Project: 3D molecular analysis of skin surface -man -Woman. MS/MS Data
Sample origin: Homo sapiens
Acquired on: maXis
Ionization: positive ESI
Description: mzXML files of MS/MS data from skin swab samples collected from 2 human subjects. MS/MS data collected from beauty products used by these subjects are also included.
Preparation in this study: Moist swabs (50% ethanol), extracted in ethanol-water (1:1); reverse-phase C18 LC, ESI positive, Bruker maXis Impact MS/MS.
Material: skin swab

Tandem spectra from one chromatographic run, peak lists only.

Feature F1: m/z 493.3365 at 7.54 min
181.0555:31 211.1058:25 239.2475:24 248.1458:26 251.2406:31 257.7272:27 288.9119:40 295.2250:9 325.2926:50 353.2591:29 395.3618:30 425.2802:32 429.2421:14 435.3460:31 446.2314:25 451.2275:30 451.3713:13 455.3549:25 457.3448:19 491.3370:100 493.3391:56

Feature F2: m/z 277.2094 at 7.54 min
149.0216:98 194.9160:98 217.0756:100 223.1496:27 235.1338:67 257.8198:24 274.0829:49 275.1548:62

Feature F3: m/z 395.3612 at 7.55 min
75.0601:13 109.0998:10 116.9619:10 118.0748:8 123.1130:10 126.1303:9 129.0688:7 133.1021:19 135.0681:10 143.0854:8 145.0992:8 159.1127:11 160.1205:13 161.1371:7 163.1494:11 186.1335:11 200.1554:13 209.1121:8 233.2393:9 245.0951:11 254.2053:9 255.2121:9 257.9796:8 267.0899:16 269.2180:9 284.2553:7 289.2858:8 297.2563:6 328.8777:9 349.7587:13 357.2429:8 376.3272:7 379.2983:6 389.1452:11 393.3018:16 395.3649:100

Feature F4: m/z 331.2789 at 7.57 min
99.0774:23 137.1323:23 158.9012:16 202.1736:16 222.1859:29 226.7405:19 239.2398:100 240.2365:16 240.2611:19 253.1367:6 257.2542:22 268.7053:17 291.2709:11 309.1638:21 313.2751:57 313.9946:11 314.2733:45

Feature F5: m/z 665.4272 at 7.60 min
117.0716:11 151.0718:11 171.1281:16 187.1449:10 191.1028:12 208.1345:13 211.1200:19 213.1114:12 219.0741:12 227.1453:19 248.9394:12 257.1266:15 267.1513:10 308.1673:9 327.1652:15 337.1071:12 338.1127:15 347.1094:10 363.1808:14 365.1390:10 377.2580:15 406.4077:13 430.2690:12 460.8626:11 479.3403:11 595.3640:10 611.2570:11 633.1455:11 639.3859:15 649.4455:11 657.3568:12 662.4196:10 663.4062:38 663.4192:16 663.4378:15 665.4327:100

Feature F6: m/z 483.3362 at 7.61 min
95.0092:65 104.9407:67 153.0919:68 186.1198:72 208.0943:60 211.1286:74 213.1172:72 219.1419:56 219.2067:61 225.1101:79 241.1134:33 245.1323:79 253.2191:70 259.2341:100 261.1089:49 304.2560:56 326.1148:67 369.2407:53 371.6733:46 372.2683:42 441.3461:86 451.8191:89 456.7613:81 465.2955:44 465.3513:72 467.3371:65 480.2864:37 481.2830:91 481.3046:46 481.3197:60 481.3640:37

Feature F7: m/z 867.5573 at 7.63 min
150.9692:88 179.1909:66 322.1840:75 337.1003:100 366.1989:51 381.1805:60 400.9055:61 411.2048:55 435.2792:52 440.2891:58 453.2419:85 462.2568:58 467.3633:61 487.2427:54 545.3518:54 550.2758:52 571.4628:51 605.3959:52 605.4742:73 607.4789:70 661.4254:81 732.0810:63 733.4058:66 736.4603:64 754.4418:61 765.4648:63 797.4107:52 823.2172:81 844.3202:60 862.9869:64 863.4898:55 864.0162:60 864.5078:54 864.5880:70 865.3506:57 865.5319:70

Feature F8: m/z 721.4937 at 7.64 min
156.0888:31 169.0956:24 195.0939:29 195.1161:32 205.1619:28 226.9548:25 243.1949:37 279.2340:24 296.1283:30 298.1904:31 313.1348:26 333.2379:28 338.2085:27 343.9722:24 366.1268:28 381.2272:26 395.3022:30 411.3188:27 439.2248:29 475.3313:32 507.3705:27 509.3361:25 514.8129:24 547.2266:24 581.2151:24 585.8596:34 590.0922:29 603.3898:30 613.4059:26 678.8298:25 716.2861:24 718.4597:25 719.4418:100 719.9289:32 721.4874:51 721.4952:60

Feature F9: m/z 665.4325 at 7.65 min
226.9535:27 256.9576:45 259.1862:48 276.1792:39 293.1117:39 332.2685:34 345.2580:26 347.1875:41 359.2168:26 365.3311:29 407.2952:40 407.3233:23 411.3583:36 423.1770:44 441.3297:39 457.2594:26 465.2357:25 504.2282:32 517.2635:39 542.3580:31 550.5280:32 551.4858:26 565.3416:32 590.8709:26 608.3526:21 631.3792:32 637.7819:37 638.5763:29 647.4186:40 661.2054:32 662.3984:28 662.4701:31 663.1465:25 663.4050:41 663.4409:100 665.4304:88

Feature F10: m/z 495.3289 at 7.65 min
117.0717:16 179.1030:17 183.0965:15 206.2352:14 232.1826:27 243.0770:14 267.1124:18 285.2494:17 287.1653:16 294.9376:16 303.1636:15 319.2932:18 327.2122:12 328.2499:21 355.2781:17 362.9270:15 383.1377:14 397.2952:17 427.2895:19 430.9177:17 440.3560:14 444.7398:14 446.4666:14 451.2738:17 453.3479:16 475.3400:21 477.3600:14 478.4259:14 478.8265:18 479.3580:13 480.3477:15 483.7344:15 492.2995:15 492.3422:16 493.3313:27 495.3256:100

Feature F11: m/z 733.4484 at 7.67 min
195.0938:37 263.1650:53 281.1429:51 308.9121:43 309.1815:54 321.2058:52 389.2746:41 408.2838:36 409.2899:44 415.3237:43 419.3287:38 419.9974:36 437.2872:38 437.3288:37 438.2408:42 453.8565:43 457.2039:36 459.9829:40 494.3638:39 523.3014:41 523.3743:46 546.3282:38 549.4077:44 554.4155:39 582.3096:37 593.3311:36 647.2918:41 687.4182:39 698.4258:37 699.3887:37 712.5035:41 715.4577:42 729.5117:73 731.2841:38 731.4268:100 731.5876:53

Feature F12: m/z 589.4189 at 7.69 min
162.0630:17 163.1137:16 248.1267:12 249.1435:20 295.1904:21 305.1280:18 313.1628:20 317.1661:19 320.2396:20 320.9488:22 324.2484:18 325.2635:22 345.2799:16 365.1520:17 389.1763:17 395.3652:14 411.3512:24 412.3556:25 425.3412:13 429.2498:16 478.3124:17 494.3724:16 518.2730:22 524.1620:12 530.2722:22 553.1412:13 555.3904:19 568.3929:14 570.4066:12 575.4900:15 579.9918:17 585.8303:19 587.3391:11 587.3797:27 587.5851:11 589.4275:100

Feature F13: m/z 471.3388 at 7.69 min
135.0610:48 135.0841:29 181.7791:35 207.1336:43 225.2206:26 226.9444:45 296.0699:44 302.7961:33 311.1232:54 313.2790:33 327.2876:40 329.2132:51 351.3067:29 365.2281:59 383.2894:42 409.3420:32 410.3091:29 411.3260:84 411.3620:26 412.3193:58 417.1427:33 425.0621:45 425.2427:26 430.9132:30 440.3640:39 451.3453:50 452.3692:40 453.3326:27 453.3730:30 454.3364:34 456.3657:18 469.2911:58 469.3223:78 469.3489:38 469.4003:26 471.3413:100

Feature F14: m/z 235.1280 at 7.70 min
133.0630:29 135.0517:30 135.1813:6 197.2262:28 233.0811:33 235.1298:100

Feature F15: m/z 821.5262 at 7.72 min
116.9877:34 123.0776:40 173.1362:44 185.0109:37 207.0162:35 219.1007:34 223.1733:35 225.1251:38 226.9523:72 249.1091:35 256.9479:33 275.0854:35 285.1115:34 287.1214:32 296.8445:39 302.8552:36 337.1952:37 339.9346:46 352.2270:32 357.1938:42 365.1713:31 443.2802:33 445.3821:34 471.3517:34 481.2598:40 505.3415:32 638.3951:32 677.4509:38 683.1614:32 689.4758:46 775.4808:36 819.0707:36 819.4679:41 819.5092:95 819.5516:49 821.5328:100

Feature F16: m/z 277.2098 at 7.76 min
82.0385:5 102.1016:32 145.9277:13 174.9032:24 225.2147:7 246.1024:18 274.2936:22 275.1117:21 275.1547:28 277.2122:100

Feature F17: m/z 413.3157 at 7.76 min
92.0259:22 93.0656:76 147.1130:92 189.7926:86 219.0329:82 241.1938:90 256.2114:100 283.0081:67 321.3270:69 323.1420:80 325.2277:20 348.1634:27 353.3485:24 357.7357:88 395.3812:94 399.2890:82 410.3414:22 411.3481:65

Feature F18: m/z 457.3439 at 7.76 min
101.0605:26 136.0923:30 161.1294:17 203.0916:32 252.8898:31 310.3023:19 313.2086:30 314.2733:6 339.2963:28 395.3316:29 399.3408:23 406.2593:22 412.2426:32 413.3805:30 414.3831:13 419.3327:20 439.2955:16 457.3486:100

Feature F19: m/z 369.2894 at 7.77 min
111.0459:100 155.0535:81 227.0575:86 243.1048:79 256.1573:57 272.0009:86 281.8876:52 293.0026:95 297.2836:66 327.1652:17 333.2050:21 355.0941:52 359.6884:57 365.4375:43 366.1379:59 367.1473:69 367.2699:48

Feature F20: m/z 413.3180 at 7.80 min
127.0686:58 158.9690:78 178.1346:76 199.1035:72 211.1257:76 218.0060:90 321.2449:96 325.2169:100 378.3722:74 379.3252:74 397.2831:56 411.2450:98 411.3180:96 411.3499:76

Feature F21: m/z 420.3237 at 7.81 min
77.9745:7 171.0813:9 171.1367:100 171.2141:2 171.8449:3 172.0250:3 172.1401:13 173.1441:8 251.0228:8 265.2517:6 333.1578:10 353.1765:3 372.8716:8 383.2389:5 395.3298:4 403.3062:14 403.3212:7 403.3304:3 404.2921:7 404.3201:6 405.3533:6

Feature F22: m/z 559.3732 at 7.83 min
118.0753:22 130.0543:16 162.9385:20 191.1112:28 197.1342:30 231.0528:20 261.1478:33 300.9498:26 313.2723:26 349.7066:29 356.9007:21 380.3922:22 396.7123:24 415.3604:33 424.3160:16 426.3068:37 482.2429:18 501.2784:24 505.2702:28 510.3923:11 522.4642:24 538.4115:25 538.4808:33 540.3992:16 552.9405:22 556.3826:19 557.2698:20 557.3299:28 557.3822:19 559.3796:100

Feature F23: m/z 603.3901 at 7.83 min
136.0158:75 153.1831:65 165.0847:75 188.0910:78 205.1876:73 243.1143:57 249.0998:73 257.1427:70 262.1168:60 269.1756:68 269.2082:57 289.1520:55 307.1098:72 307.1865:58 311.2605:82 337.1004:58 349.1745:60 362.9233:48 372.1802:55 426.3027:68 427.3417:68 471.3130:58 481.2425:100 501.2650:55 530.7357:73 536.8332:82 555.3066:63 555.3676:72 557.4567:57 565.3401:88 569.4331:75 589.4060:67 600.4259:55 600.8552:67 601.3187:62 601.3764:97

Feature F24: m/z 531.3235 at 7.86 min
127.1112:47 191.1055:42 197.1371:30 212.9516:54 233.0745:34 234.1031:46 276.1657:32 321.1735:35 321.2484:29 321.9515:46 329.2493:41 331.1862:38 377.2656:34 383.1802:57 390.2332:28 394.9142:28 397.3385:25 423.3240:26 437.7324:42 449.3348:32 475.2962:32 487.2819:43 487.3522:36 488.3589:29 505.3591:30 508.8596:28 511.3529:34 514.2662:28 528.3397:39 528.3901:28 529.1799:26 529.3276:100 529.3615:41 529.4246:27 529.8231:29 531.3227:26

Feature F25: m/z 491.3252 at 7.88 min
132.9322:37 160.0876:63 199.1456:49 219.1448:66 252.8803:58 261.2633:66 263.2327:35 281.1374:92 299.2703:43 302.2665:69 313.2720:40 344.3301:45 366.1416:38 373.4558:55 377.3314:52 379.2941:75 408.1992:51 424.8980:52 426.2859:55 449.0184:71 455.3501:66 466.3694:31 477.3987:54 486.5353:28 488.3194:49 489.3071:100 489.3434:54 489.3799:46

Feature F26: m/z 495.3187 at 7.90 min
113.0538:31 123.1219:40 135.1143:44 137.0857:44 149.1309:47 174.0909:42 184.1484:70 188.0992:52 189.1001:35 203.1485:42 210.0486:33 218.2002:45 219.2039:31 226.9517:72 236.0044:45 255.0373:35 281.1831:31 311.2534:41 337.2319:49 345.2877:39 367.2854:41 414.4401:30 426.3397:35 433.3672:30 435.3311:58 439.2958:36 441.3255:37 470.9630:45 472.3419:35 474.2948:46 485.2898:31 492.3365:65 493.2097:31 493.3061:100 493.3500:49 493.7403:45

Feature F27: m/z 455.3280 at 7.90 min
149.0604:80 208.1347:47 219.1037:56 228.9549:73 239.2382:51 282.7137:29 283.9399:31 284.2787:14 308.1326:56 315.1386:37 345.2840:59 365.2931:66 371.1480:61 387.7095:46 394.3412:46 413.2214:73 417.2285:64 433.2387:80 435.1174:15 435.3292:44 437.3498:90 451.2654:47 451.4134:39 452.2742:78 453.2282:63 453.2551:73 453.3221:44 453.7973:100

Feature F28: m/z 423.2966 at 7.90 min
141.0570:75 149.1382:72 159.1122:49 202.1511:68 206.9161:100 209.1294:60 221.1531:38 234.9782:43 243.9093:56 246.9557:59 248.8674:44 288.9185:62 327.8534:31 335.2137:41 336.3078:50 340.2504:41 362.7223:79 370.1594:62 375.2507:49 385.2640:28 402.8768:50 405.2653:44 420.7199:46 421.2303:54 421.2917:88

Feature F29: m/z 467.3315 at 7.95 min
126.0564:41 145.1041:25 147.1178:36 177.1265:46 181.0526:44 187.1557:52 189.1679:30 211.0939:17 225.1041:50 229.1957:39 233.8565:29 247.1745:30 253.1399:35 254.0971:12 276.1624:40 296.2548:27 310.2742:21 312.8141:31 314.2556:18 380.3375:33 400.8057:21 401.2959:33 402.2933:23 411.3377:23 426.3064:24 427.2192:16 435.4368:44 444.0262:15 449.3568:41 452.3565:24 464.3514:21 465.2053:29 465.2439:34 465.3234:100

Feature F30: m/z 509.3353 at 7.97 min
117.0652:67 169.0774:53 211.1287:64 223.1346:52 235.1336:36 241.1227:49 250.1090:66 275.2570:27 283.1655:56 303.0976:68 333.2668:62 349.7063:29 351.9618:32 355.1691:82 362.1689:33 369.1948:51 385.2950:55 407.1906:34 442.4424:45 453.3520:27 453.4198:51 455.3502:34 467.4146:52 469.3383:52 471.3256:36 475.3788:44 495.3422:62 504.8896:47 507.3332:100 507.3733:45

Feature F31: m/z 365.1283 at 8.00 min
161.1294:96 165.0846:60 179.1322:82 182.9510:47 195.0882:72 202.9073:60 226.9552:100 239.7802:70 243.1141:33 248.0359:84 265.2160:61 279.2239:67 301.2052:63 325.2133:56 327.1329:65 345.2061:46 353.7976:68 363.1506:61 363.2303:18 363.2950:65

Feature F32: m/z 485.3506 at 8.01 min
107.0843:16 137.1392:18 145.0946:15 158.0844:19 163.1137:21 189.1652:14 191.1870:18 199.1400:18 201.0715:22 202.1114:17 209.1149:16 213.1135:44 224.1079:16 225.0714:15 225.1042:18 231.1283:38 235.1703:18 237.1431:20 297.2549:18 308.3036:17 313.2767:66 314.2875:21 335.1844:14 340.3273:16 380.2096:15 392.2648:19 425.3346:19 461.7390:20 465.3944:16 467.2856:23 469.3498:100 470.3485:32 471.2868:16 471.3516:14 483.3900:18 485.3521:39

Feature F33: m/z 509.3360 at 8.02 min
103.0753:22 119.0820:28 133.1019:20 157.1198:20 179.1055:24 183.1152:22 188.0444:24 189.9543:23 193.1248:26 195.0658:26 215.1326:28 231.1313:24 238.1217:18 239.2354:62 254.1827:23 257.2486:57 275.2568:28 299.2702:33 345.2096:24 354.2655:19 356.8965:26 421.3074:26 424.7174:20 443.4768:18 453.3430:46 479.2878:21 485.6707:23 489.3622:20 495.4482:21 503.2985:22 505.3322:24 506.3471:33 507.3357:100 507.3488:39

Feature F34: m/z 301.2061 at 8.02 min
103.0763:20 132.9987:9 136.1224:13 144.1108:14 239.2265:20 240.2333:19 255.1324:9 257.2484:48 258.2483:100 259.2596:29 268.9043:8 274.8772:18 275.2535:19 276.2550:16 299.2530:18

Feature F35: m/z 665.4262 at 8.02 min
134.1027:10 145.0969:12 156.0787:10 171.1202:14 175.0348:12 211.1083:11 215.1822:10 225.0742:13 227.1092:14 247.0556:12 262.1326:10 293.1046:11 323.1346:10 338.2594:12 375.1770:10 381.2346:12 412.2100:9 455.3754:16 469.3570:19 479.4229:11 507.3521:11 507.9620:10 512.4442:11 515.0969:10 572.9572:9 588.4006:10 610.5581:9 623.4119:9 632.4493:9 645.4140:10 647.4230:9 649.4507:9 661.4453:10 662.1057:12 663.4714:29 665.4347:100

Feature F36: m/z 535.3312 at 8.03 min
132.9642:71 145.8987:46 185.0812:40 185.1272:38 206.9330:36 221.0730:32 225.0443:39 254.8972:27 264.9371:43 279.2271:37 281.0960:40 293.2443:46 301.2153:34 309.2057:48 319.6984:43 325.2634:62 328.2460:34 361.2375:30 365.1139:41 370.2471:31 371.0824:47 393.2230:38 393.2625:46 465.2996:40 468.2624:36 471.3729:49 510.9089:26 521.0042:27 525.4568:29 529.6718:30 531.9233:57 532.3348:49 532.3707:100 533.3447:60 533.3768:97 533.8254:34

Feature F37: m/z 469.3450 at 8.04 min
120.9997:9 147.1177:10 157.0798:13 213.1083:9 216.7528:10 239.2365:15 248.1297:12 257.2380:9 279.8392:10 313.2788:11 323.2025:9 327.2513:9 336.1795:13 346.8199:12 399.2847:6 413.3745:9 425.9610:10 431.3882:8 442.8355:9 449.3176:6 449.3978:9 450.3560:14 452.3646:10 453.3303:8 466.3604:8 467.2592:3 467.3263:6 467.3797:9 467.4916:6 467.7842:14 469.3462:100

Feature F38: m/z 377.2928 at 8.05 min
103.0247:26 133.0996:19 145.9419:30 214.7648:37 273.1737:21 294.8961:27 295.2004:36 317.7297:26 337.1181:30 348.2151:38 375.2785:100

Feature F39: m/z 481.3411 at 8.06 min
129.0596:82 145.1568:60 153.0894:76 229.1053:64 239.2281:69 282.1782:98 307.1339:73 308.3035:84 338.8014:96 341.3192:73 342.0771:80 343.2746:98 371.2934:47 413.2614:69 415.3235:51 421.2871:62 426.7791:93 437.3993:89 441.2906:67 443.3176:73 444.3701:73 445.7851:73 465.3555:49 466.3865:60 478.3558:78 479.3097:98 479.3437:100 479.4578:49

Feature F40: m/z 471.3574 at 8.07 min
128.9556:23 155.0980:27 157.1048:28 177.1583:25 209.1838:29 241.1566:25 293.0058:26 294.3019:21 294.7425:14 296.2342:12 300.7216:11 318.6779:3 322.3087:18 334.1465:23 377.2888:28 379.2281:18 385.2167:20 433.3045:16 439.2786:21 451.3326:19 452.3352:20 453.2289:15 454.2845:20 454.3694:20 459.3639:22 469.3416:46 471.3600:100
